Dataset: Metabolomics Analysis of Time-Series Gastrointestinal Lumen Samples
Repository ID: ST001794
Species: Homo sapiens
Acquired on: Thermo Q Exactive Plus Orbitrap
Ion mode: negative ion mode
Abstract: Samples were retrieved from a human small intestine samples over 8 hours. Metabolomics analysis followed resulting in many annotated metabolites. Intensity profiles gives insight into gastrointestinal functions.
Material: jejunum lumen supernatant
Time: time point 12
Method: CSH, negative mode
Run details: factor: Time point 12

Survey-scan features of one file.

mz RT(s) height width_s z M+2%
135.0343 486 2.4e5 16 - -
426.9804 486 1.2e5 2 - -
218.9624 487 1.1e5 7 - -
146.9644 487 1.1e5 2 - -
383.1735 487 1.0e5 4 - -
269.2479 487 1.2e5 2 - -
382.9140 487 1.2e5 3 - -
137.0259 488 1.6e5 3 - -
316.9833 488 1.3e5 4 - -
212.0214 489 5.3e5 2 - -
213.0189 489 1.5e5 4 - -
212.0495 490 2.1e5 2 - -
440.9475 490 1.0e5 4 - -
137.0260 490 1.8e5 8 - -
212.9264 491 3.1e5 8 - -
211.2262 491 2.7e5 10 - -
217.0379 491 1.1e5 10 - -
262.9754 491 1.0e5 6 - -
439.2818 492 1.8e5 5 - -
155.9454 492 1.6e5 3 - -
142.0395 492 1.0e5 3 - -
159.9774 492 9.9e4 3 - -
325.1832 492 2.5e5 5 - -
659.5371 493 5.8e5 4 1 33
140.9853 493 1.9e5 15 - -
669.5660 493 2.6e5 4 - -
482.3314 493 1.2e5 2 - -
213.0213 494 1.6e5 14 - -
156.9796 494 1.3e5 5 - -
157.0855 494 1.4e5 11 - -
199.1693 494 1.3e5 4 - -
196.0238 495 1.2e5 4 - -
212.0141 495 9.5e5 2 - -
155.9455 495 1.4e5 6 - -
212.0516 496 2.2e5 8 - -
344.1344 496 1.6e5 12 - -
284.2668 496 1.5e5 5 - -
334.1058 496 1.1e5 14 - -
819.6382 497 1.1e5 11 - -
116.9269 498 1.4e5 8 - -
186.1124 498 1.3e5 8 - -
215.0811 498 9.7e4 3 - -
248.9962 499 1.0e5 17 - -
212.9268 500 2.9e5 2 - -
211.2259 500 2.7e5 2 - -
135.0342 500 2.6e5 3 - -
213.0887 500 1.6e5 2 - -
256.0820 500 1.2e5 3 - -
684.6049 501 3.1e5 5 - -
708.6495 501 1.6e5 4 - -
146.9643 501 1.1e5 6 - -
215.0813 502 1.2e5 4 - -
686.6040 502 1.1e5 3 - -
227.2007 502 1.6e5 2 - -
685.6089 502 1.4e5 5 - -
486.8985 502 1.3e5 3 - -
216.0759 502 1.1e5 5 - -
414.8863 502 1.1e5 4 - -
213.1324 502 1.4e5 11 - -
418.9118 502 1.1e5 4 - -
176.9824 503 1.9e5 4 - -
394.2869 503 1.1e5 11 - -
215.0813 504 1.2e5 3 - -
383.1736 505 1.2e5 2 - -
135.0342 506 2.3e5 3 - -
373.0456 506 1.0e5 5 - -
370.8676 507 1.2e5 8 - -
115.9191 507 1.6e5 2 - -
176.9824 507 1.3e5 3 - -
213.0221 507 1.3e5 4 - -
396.9295 508 2.5e5 2 - -
155.9454 508 1.6e5 10 - -
420.3217 508 1.2e5 2 - -
391.2759 509 1.4e5 3 - -
482.3316 509 1.3e5 2 - -
137.0259 510 2.1e5 13 - -
212.0140 511 1.1e6 2 - -
239.0947 511 1.4e5 3 - -
227.2007 511 1.1e5 4 - -
264.0157 511 1.0e5 4 - -
212.9262 511 2.6e5 10 - -
311.1677 511 1.8e5 5 - -
116.9709 513 2.4e5 50 - -
212.0994 513 2.3e5 6 - -
507.3739 513 1.5e5 5 - -
795.5939 513 1.2e5 3 - -
135.0341 514 2.4e5 10 - -
156.9421 514 1.4e5 2 - -
213.1323 514 1.4e5 4 - -
412.9167 514 1.2e5 5 - -
116.0239 514 1.1e5 5 - -
262.9264 514 1.3e5 7 - -
297.9966 514 1.1e5 15 - -
212.0513 515 2.4e5 7 - -
447.2169 515 1.2e5 11 - -
292.8905 515 1.9e5 9 - -
212.0452 515 1.2e5 8 - -
140.9842 516 2.1e5 5 - -
316.9833 516 1.8e5 2 - -
137.0260 516 2.0e5 3 - -
